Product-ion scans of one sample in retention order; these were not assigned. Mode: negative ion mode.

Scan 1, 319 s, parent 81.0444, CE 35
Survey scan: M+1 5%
(64.018, 4)
(65.013, 19)
(81.045, 100)

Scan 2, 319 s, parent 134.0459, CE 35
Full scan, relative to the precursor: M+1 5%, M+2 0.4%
(92.024, 4)
(107.035, 20)
(134.046, 100)

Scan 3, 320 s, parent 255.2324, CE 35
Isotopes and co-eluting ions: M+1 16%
(255.233, 100)

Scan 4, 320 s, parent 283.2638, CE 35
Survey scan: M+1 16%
(283.264, 100)

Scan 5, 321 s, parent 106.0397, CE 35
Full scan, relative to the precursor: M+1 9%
(59.905, 1)
(59.995, 7)
(64.018, 11)
(65.013, 14)
(106.040, 100)

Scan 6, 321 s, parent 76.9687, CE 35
(59.966, 3)
(59.984, 3)
(76.969, 100)

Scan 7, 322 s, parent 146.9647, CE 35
(61.987, 100)

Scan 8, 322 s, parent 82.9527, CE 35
(66.958, 5)
(82.953, 100)

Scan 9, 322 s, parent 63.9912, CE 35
(63.991, 100)

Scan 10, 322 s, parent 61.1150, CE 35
(60.992, 100)

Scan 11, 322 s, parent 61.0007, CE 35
(60.992, 100)

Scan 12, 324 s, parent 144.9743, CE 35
(53.068, 14)
(61.930, 13)
(74.879, 13)
(99.080, 18)
(118.040, 100)

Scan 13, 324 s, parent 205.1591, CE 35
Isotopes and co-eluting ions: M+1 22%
(56.994, 1)
(61.987, 1)
(166.053, 2)
(189.128, 1)
(205.159, 100)

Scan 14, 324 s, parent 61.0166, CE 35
(60.992, 100)

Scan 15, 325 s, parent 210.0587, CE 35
(61.987, 100)
(141.000, 4)
(156.012, 4)
(210.059, 6)

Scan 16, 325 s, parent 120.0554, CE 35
(60.069, 4)
(61.987, 18)
(63.934, 4)
(65.997, 4)
(67.078, 4)
(79.029, 6)
(120.056, 100)

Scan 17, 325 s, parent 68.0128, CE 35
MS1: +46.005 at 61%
(50.002, 39)
(55.618, 2)
(56.636, 2)
(59.833, 2)
(60.672, 2)
(68.013, 100)

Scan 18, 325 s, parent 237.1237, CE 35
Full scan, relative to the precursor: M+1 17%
(61.987, 1)
(75.000, 1)
(83.915, 1)
(150.128, 1)
(179.107, 1)
(193.134, 6)
(219.205, 3)
(237.124, 100)

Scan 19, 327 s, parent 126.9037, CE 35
(126.904, 100)

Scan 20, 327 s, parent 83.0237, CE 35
(66.958, 60)
(83.024, 100)

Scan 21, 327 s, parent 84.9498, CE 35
(68.955, 5)
(84.950, 100)

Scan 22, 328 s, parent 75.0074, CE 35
(55.521, 4)
(59.844, 4)
(59.966, 32)
(61.997, 4)
(62.003, 4)
(64.513, 4)
(75.007, 100)

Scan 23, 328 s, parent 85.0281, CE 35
(68.955, 100)
(85.028, 86)

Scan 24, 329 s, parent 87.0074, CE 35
(55.952, 14)
(87.007, 100)

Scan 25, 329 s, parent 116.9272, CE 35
(73.028, 1)
(90.008, 1)
(99.924, 19)
(116.927, 100)

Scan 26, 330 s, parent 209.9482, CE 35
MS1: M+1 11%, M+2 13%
(61.987, 100)
(141.000, 4)
(156.011, 4)
(209.948, 51)

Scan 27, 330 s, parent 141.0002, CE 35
(63.928, 12)
(63.961, 100)
(74.993, 60)
(83.005, 12)
(83.904, 11)
(87.003, 12)
(87.099, 13)
(93.033, 18)
(95.933, 14)
(99.884, 12)
(101.882, 11)
(107.987, 14)
(141.001, 72)

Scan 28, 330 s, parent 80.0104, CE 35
(52.083, 63)
(61.969, 100)
(63.961, 56)

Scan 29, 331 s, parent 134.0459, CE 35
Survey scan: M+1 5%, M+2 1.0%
(92.024, 5)
(107.035, 21)
(134.046, 100)

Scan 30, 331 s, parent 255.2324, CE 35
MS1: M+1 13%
(255.233, 100)

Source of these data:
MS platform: Q Exactive
Study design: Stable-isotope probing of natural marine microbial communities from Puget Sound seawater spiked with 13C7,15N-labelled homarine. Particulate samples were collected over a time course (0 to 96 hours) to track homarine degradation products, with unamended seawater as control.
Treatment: 13C7,15N-labelled homarine
Method: HILIC negative mode DDA
Time: 96 hours
Material: marine particulate matter on filter
Setting: Puget Sound seawater, 8 m depth, summer
Latitude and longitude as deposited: 48.15 N, 123.01 W
Dose: 90 nM
Title: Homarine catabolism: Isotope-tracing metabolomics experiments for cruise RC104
